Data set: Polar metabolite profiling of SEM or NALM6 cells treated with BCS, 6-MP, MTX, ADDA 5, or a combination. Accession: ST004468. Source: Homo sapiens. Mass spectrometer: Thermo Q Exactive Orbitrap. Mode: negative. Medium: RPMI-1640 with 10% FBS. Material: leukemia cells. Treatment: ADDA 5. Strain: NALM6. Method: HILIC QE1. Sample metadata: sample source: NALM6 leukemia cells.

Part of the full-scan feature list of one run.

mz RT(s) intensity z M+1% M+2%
365.054 463 2.8e7 1 11 3
129.020 463 2.5e7 1 6 -
226.997 463 1.8e7 1 6 29
115.004 463 1.7e7 - - -
161.009 463 1.7e7 1 4 -
87.009 463 1.6e7 1 3 -
306.986 463 1.2e7 1 12 8
338.079 463 1.1e7 - - -
265.057 463 1.0e7 - - -
96.970 463 9.8e6 - - -
371.020 463 9.2e6 1 18 3
353.054 463 8.5e6 1 10 -
160.992 463 8.1e6 1 5 -
197.808 463 6.7e6 - - -
168.013 466 9.6e6 - - -
153.997 471 2.5e7 1 5 5
151.004 471 8.6e6 1 8 -
383.986 471 8.2e6 1 17 9
169.015 472 1.6e7 1 7 -
147.030 472 1.2e7 - - -
94.981 472 8.1e6 - - -
191.020 477 4.1e7 - - -
145.062 477 2.9e7 - - -
124.008 479 3.7e7 - - -
367.053 479 2.4e7 - - -
375.038 479 1.5e7 1 13 -
300.040 479 6.8e6 - - -
367.053 482 2.2e7 - - -
300.040 482 6.8e6 1 9 -
101.024 484 1.2e7 - - -
351.058 485 7.6e7 1 13 3
394.966 485 3.7e7 1 19 -
359.044 485 3.7e7 1 12 -
175.032 485 2.7e7 1 7 -
367.053 485 2.3e7 1 15 -
175.035 485 1.6e7 - - -
373.040 485 1.5e7 1 29 63
607.939 485 9.9e6 1 24 15
358.047 485 9.0e6 - - -
112.988 485 7.6e6 - - -
99.009 485 6.7e6 - - -
300.040 485 6.6e6 - - -
175.025 490 4.3e9 1 7 1
115.004 490 1.3e8 1 4 -
351.058 490 7.9e7 1 13 2
359.044 490 3.2e7 1 13 3
394.966 490 3.2e7 1 15 7
87.009 490 2.3e7 - - -
367.053 490 1.5e7 - - -
373.040 490 1.1e7 - - -
113.025 490 9.6e6 - - -
358.047 490 8.1e6 - - -
607.940 490 7.4e6 1 22 10
127.004 492 1.2e7 1 7 -
174.018 493 7.9e7 - - -
351.058 496 7.1e7 1 13 -
175.025 506 1.6e9 - - -
146.046 506 2.4e8 1 5 -
129.020 506 3.5e7 - - -
102.056 506 2.0e7 1 5 -
177.029 506 1.9e7 1 9 -
351.058 506 1.6e7 - - -
87.009 506 1.3e7 - - -
277.057 506 1.1e7 1 9 2
135.030 506 9.8e6 - - -
173.010 506 8.2e6 - - -
359.043 506 7.7e6 - - -
111.009 506 6.8e6 - - -
191.020 508 4.7e7 - - -
128.036 508 4.5e7 1 6 1
145.015 508 2.2e7 1 5 -
175.017 508 1.1e7 - - -
534.124 508 9.6e6 1 18 4
394.966 511 3.4e7 1 14 8
367.053 511 2.9e7 1 14 3
138.020 511 1.9e7 1 6 -
102.056 511 1.5e7 - - -
375.038 511 1.3e7 1 13 3
309.019 511 1.0e7 1 12 5
351.058 511 7.9e6 1 16 -
182.010 511 7.6e6 1 9 -
306.986 511 7.0e6 1 12 8
138.020 514 1.6e7 1 7 -
129.020 516 3.2e7 1 5 -
94.981 516 8.7e6 - - -
101.025 516 7.1e6 - - -
153.997 529 5.9e7 - - -
503.056 529 5.8e7 1 20 8
197.987 529 5.1e7 1 7 5
304.062 529 3.2e7 1 10 5
191.020 529 3.0e7 1 7 -
394.966 529 2.9e7 1 14 8
145.015 529 1.9e7 - - -
128.036 529 1.7e7 - - -
339.960 529 1.5e7 - - -
75.009 529 1.3e7 - - -
431.078 529 1.2e7 1 17 3
435.079 529 1.2e7 1 18 3
506.059 529 1.0e7 1 16 9
475.067 529 9.9e6 1 24 5
132.030 529 9.6e6 - - -
164.057 529 8.5e6 - - -
171.007 529 7.6e6 - - -
367.053 529 7.1e6 - - -
135.030 529 7.0e6 - - -
339.960 535 2.5e7 1 12 8
503.056 535 1.9e7 1 20 8
87.009 535 1.2e7 - - -
304.061 535 9.1e6 - - -
409.044 540 4.4e7 1 14 4
394.966 540 4.2e7 1 14 8
391.033 540 3.7e7 1 14 4
339.960 540 3.0e7 1 10 8
111.009 540 1.6e7 - - -
408.048 540 1.0e7 - - -
383.048 540 9.8e6 1 12 -
390.037 540 9.7e6 - - -
401.058 540 9.7e6 1 13 -
135.030 540 9.2e6 - - -
306.986 540 7.9e6 1 11 7
367.052 540 6.6e6 - - -
394.966 543 3.2e7 - - -
164.057 543 2.5e7 - - -
339.960 543 1.5e7 1 13 -
130.023 543 7.7e6 - - -
94.981 545 1.2e7 - - -
145.014 548 2.5e7 - - -
135.030 548 7.9e6 1 5 5
606.076 549 1.1e7 1 17 5
147.030 549 2.8e8 1 6 1
191.020 549 2.7e8 1 7 -
129.020 549 2.4e8 1 6 1
409.044 549 6.8e7 1 14 3
209.031 549 6.2e7 1 6 1
111.009 549 5.4e7 1 5 -
391.034 549 5.3e7 1 12 3
165.041 549 4.0e7 1 5 1
401.058 549 3.4e7 1 14 4
383.048 549 2.9e7 1 14 -
427.054 549 2.7e7 1 14 5
101.025 549 2.6e7 1 5 -
277.944 549 2.6e7 1 7 8
99.009 549 2.0e7 1 4 -
419.069 549 1.8e7 1 13 5
85.030 549 1.8e7 - - -
408.048 549 1.7e7 - - -
390.037 549 1.3e7 - - -
127.004 549 1.1e7 1 5 -
117.020 549 9.3e6 - - -
83.014 549 9.2e6 - - -
115.004 551 9.3e6 - - -
147.030 559 3.1e8 1 6 1
129.020 559 3.0e8 1 6 1
191.020 559 2.7e8 1 7 1
87.009 559 8.9e7 1 3 -
111.009 559 7.2e7 1 6 -
209.031 559 6.7e7 1 6 -
409.044 559 5.5e7 1 14 -
165.041 559 3.9e7 1 5 -
391.034 559 3.6e7 - - -
401.058 559 3.4e7 1 13 3
383.048 559 3.0e7 1 13 3
175.025 559 2.9e7 1 6 2
197.987 559 2.9e7 1 6 5
277.944 559 2.7e7 - - -
145.015 559 2.5e7 1 5 9
427.054 559 2.5e7 1 13 -
99.009 559 2.5e7 1 4 -
419.069 559 2.1e7 1 16 -
127.004 559 1.9e7 1 5 3
85.030 559 1.9e7 1 4 -
153.997 559 1.8e7 - - -
394.966 559 1.8e7 - - -
408.048 559 1.3e7 - - -
128.036 559 1.3e7 1 4 -
173.009 559 1.1e7 1 5 -
117.019 559 9.3e6 1 4 -
135.030 559 9.1e6 - - -
390.037 559 9.0e6 - - -
94.981 559 8.6e6 - - -
115.004 561 1.1e7 - - -
87.009 565 5.8e7 - - -
383.048 565 1.4e7 - - -
99.009 565 1.4e7 - - -
401.058 565 1.1e7 - - -
277.944 565 7.5e6 - - -
425.039 567 7.7e6 1 15 -
163.025 570 7.1e7 - - -
207.015 570 5.3e7 - - -
105.019 570 2.0e7 - - -
101.025 570 1.3e7 - - -
423.024 575 1.4e7 1 12 -
407.028 575 1.1e7 1 13 2
128.036 577 8.3e6 1 6 -
111.009 583 8.1e6 - - -
105.019 588 2.4e7 - - -
394.966 588 1.8e7 1 15 9
393.013 588 1.2e7 1 12 2
426.955 588 1.1e7 1 18 7
363.002 588 8.7e6 1 12 4
179.056 588 8.7e6 1 7 -
133.014 595 3.3e7 1 4 -
105.020 596 2.1e7 1 3 1
153.997 596 1.6e7 - - -
394.966 596 1.3e7 1 15 8
128.036 596 7.3e6 - - -
111.009 596 6.8e6 - - -
105.019 600 1.2e7 - - -
423.024 604 5.3e7 1 14 -
422.028 604 1.3e7 - - -
128.035 612 7.3e6 - - -
135.030 614 4.4e8 1 5 1
207.015 614 6.0e7 1 6 2
153.997 614 2.1e7 - - -
105.019 614 1.2e7 1 4 -
423.023 616 2.5e8 1 14 3
422.027 616 6.0e7 - - -
197.987 616 2.3e7 1 7 1
394.966 616 2.1e7 1 15 7
505.989 616 1.5e7 1 12 3
94.981 621 8.7e6 - - -
207.015 627 1.8e7 - - -
105.019 627 8.4e6 - - -
423.024 632 1.0e8 1 13 4
422.027 632 2.5e7 - - -
394.966 632 1.7e7 1 13 7
118.999 637 8.9e6 - - -
335.007 638 7.1e6 1 10 -
153.997 648 1.5e7 1 4 4
118.999 648 8.6e6 - - -
394.966 650 1.3e7 1 14 7
209.031 658 1.6e7 1 6 1
165.041 660 3.0e7 1 6 -
88.988 661 5.3e7 1 2 1
88.988 665 4.8e7 1 3 1
307.012 669 1.6e7 - - -
220.940 669 1.4e7 1 3 3
394.966 669 1.2e7 1 16 9
175.025 669 6.8e6 - - -
394.966 676 1.0e7 1 16 8
88.988 678 1.8e7 - - -
88.988 686 2.0e7 - - -
198.005 686 1.4e7 - - -
94.981 686 1.1e7 - - -
216.015 686 8.4e6 1 7 -
154.015 692 2.1e7 - - -
153.997 697 3.3e7 1 6 -
197.987 697 2.5e7 1 7 4
191.020 697 1.5e7 - - -
394.966 697 1.1e7 1 15 7
198.004 704 8.8e6 - - -
154.014 704 8.5e6 - - -
191.020 704 7.1e6 - - -
106.996 705 1.4e7 - - -
123.999 705 7.1e6 - - -
197.987 712 6.6e7 1 7 4
153.997 722 8.0e7 1 7 -
154.014 722 1.2e7 1 6 1
123.999 722 1.1e7 1 7 4
394.966 722 9.0e6 1 15 8
213.982 722 8.7e6 1 7 4
116.983 735 3.1e7 1 3 -
94.981 735 7.2e6 - - -
394.966 740 9.0e6 1 15 8
116.983 741 4.2e7 1 3 1
198.005 755 1.8e7 1 8 1
154.015 755 7.2e6 1 7 1
198.005 768 2.2e7 - - -
154.015 768 9.2e6 - - -
198.005 778 2.7e7 1 8 -
154.015 787 8.2e6 - - -
320.063 801 7.2e6 1 12 -
320.063 804 1.5e7 1 13 2
302.052 804 9.4e6 1 12 2
394.966 804 7.0e6 1 16 8
198.005 807 2.1e7 - - -
320.063 807 1.2e7 1 13 2
394.966 807 6.7e6 1 16 7
198.005 820 1.5e7 1 7 -
197.987 820 7.1e6 1 7 4
94.981 866 6.7e6 - - -
198.005 868 8.9e6 1 7 1
197.987 881 1.3e7 1 7 4
198.005 881 1.2e7 1 8 -
394.966 881 8.8e6 1 15 8
410.961 917 6.0e7 1 16 8
153.997 917 9.6e6 - - -
213.982 917 9.2e6 1 8 4
94.981 937 8.4e6 - - -
394.966 938 8.1e6 1 15 8
363.978 956 9.2e6 1 15 5
94.981 962 9.4e6 - - -
94.981 971 8.7e6 - - -
94.981 994 8.6e6 - - -
94.981 1006 8.7e6 - - -
94.981 1016 8.2e6 - - -
94.981 1022 9.0e6 - - -
94.981 1039 8.5e6 - - -
